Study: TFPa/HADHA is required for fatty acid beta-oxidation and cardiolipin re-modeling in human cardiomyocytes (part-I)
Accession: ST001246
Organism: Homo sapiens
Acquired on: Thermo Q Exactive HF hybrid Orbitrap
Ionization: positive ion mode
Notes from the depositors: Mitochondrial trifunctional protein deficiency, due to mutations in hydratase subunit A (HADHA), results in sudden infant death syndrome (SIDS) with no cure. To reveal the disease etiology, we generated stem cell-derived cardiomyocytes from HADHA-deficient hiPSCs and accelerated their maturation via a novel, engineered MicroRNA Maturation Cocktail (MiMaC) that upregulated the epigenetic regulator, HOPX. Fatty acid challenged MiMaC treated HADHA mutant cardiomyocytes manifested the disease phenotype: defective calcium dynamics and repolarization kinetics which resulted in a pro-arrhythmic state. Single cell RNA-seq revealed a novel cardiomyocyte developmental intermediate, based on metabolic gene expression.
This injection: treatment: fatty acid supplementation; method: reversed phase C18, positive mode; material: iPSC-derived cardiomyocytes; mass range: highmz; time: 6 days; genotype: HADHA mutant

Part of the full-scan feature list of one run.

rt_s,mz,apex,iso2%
669,1874.6335,1.4e5,-
669,1752.5616,1.4e5,98
669,1700.5306,1.1e5,82
669,1778.5787,9.2e4,94
669,1674.5104,4.7e4,-
669,1869.6742,4.2e4,-
670,1300.0647,1.3e5,47
670,1326.0808,3.6e4,44
670,1804.5952,4.2e4,-
671,1562.4055,5.7e4,72
671,1614.4368,1.5e5,69
671,1588.4209,1.2e5,70
671,1640.4520,6.3e4,-
671,1642.4588,5.0e4,-
671,1354.2384,4.2e4,-
671,1408.2759,1.1e5,-
672,1406.2692,2.0e5,-
672,1641.4554,8.7e4,-
672,1401.3140,8.3e4,-
672,1329.2258,5.0e4,-
672,1355.2418,4.6e4,-
672,1409.2798,4.3e4,-
673,1328.2219,5.1e4,-
673,1403.3220,4.4e4,-
673,1410.3010,4.4e4,-
673,1375.2988,1.9e5,55
673,1431.3465,4.7e4,-
673,1411.3061,4.5e4,-
674,1520.3947,1.4e5,-
674,1522.4018,8.9e4,-
674,1703.5517,6.4e4,-
674,1666.4672,6.1e4,-
674,1652.4435,4.4e4,-
675,1546.4105,2.1e5,67
675,1521.3984,1.6e5,-
675,1646.4485,8.4e4,-
675,1667.4708,6.6e4,-
675,1702.5483,5.3e4,-
675,1875.6399,1.9e5,31
675,1647.4495,1.4e5,-
675,1572.4275,1.2e5,73
675,1728.5627,1.1e5,77
675,1926.6686,7.5e4,-
675,1802.6614,3.4e4,-
676,1780.5950,3.7e5,81
676,1806.6105,2.6e5,84
676,1754.5791,2.6e5,81
676,1660.5369,2.4e5,72
676,1686.5527,2.2e5,68
676,1900.6524,1.6e5,99
676,1634.5217,1.3e5,75
676,1927.6715,1.1e5,31
676,1712.5680,1.0e5,69
676,1832.6262,8.4e4,80
676,1232.0416,5.2e4,-
676,1655.5822,4.6e4,80
676,1775.6411,4.3e4,73
676,1681.5980,4.2e4,76
676,1870.6862,4.2e4,-
676,1750.6300,3.9e4,-
676,1575.4350,3.9e4,-
676,1895.6992,3.8e4,87
676,1353.1033,3.6e4,20
677,1233.0448,3.9e4,-
677,1352.0995,3.4e4,-
686,1835.6480,4.5e4,-
687,1329.1020,6.1e4,22
687,1808.6287,4.2e4,74
687,1834.6461,3.7e4,-
687,1328.0989,6.6e4,-
687,1277.0707,6.0e4,16
687,1720.4669,5.3e4,-
687,1304.0901,5.1e4,-
688,1852.6518,3.8e5,86
688,1821.6822,1.6e5,85
688,1878.6676,1.5e5,90
688,1748.5906,1.4e5,72
688,1302.0828,1.2e5,-
688,1276.0671,6.9e4,-
688,1904.6820,5.1e4,97
688,1873.7133,4.1e4,93
688,1795.6668,2.1e5,74
688,1769.6506,1.4e5,67
688,1847.6972,9.9e4,81
688,1743.6354,3.6e4,68
689,1647.4941,5.1e4,-
689,1618.4689,4.0e5,-
689,1592.4530,2.7e5,69
689,1644.4840,1.6e5,73
689,1621.4784,1.1e5,-
690,1671.5034,5.9e4,-
690,1622.4821,3.6e4,-
690,1782.6117,3.4e4,-
693,1574.4433,5.5e4,-
693,1548.4216,5.3e4,67
693,1505.3020,9.9e4,-
693,1521.2914,8.6e4,40
693,1883.6636,4.1e4,-
693,1697.5161,3.5e4,-
694,1610.1944,4.2e4,-
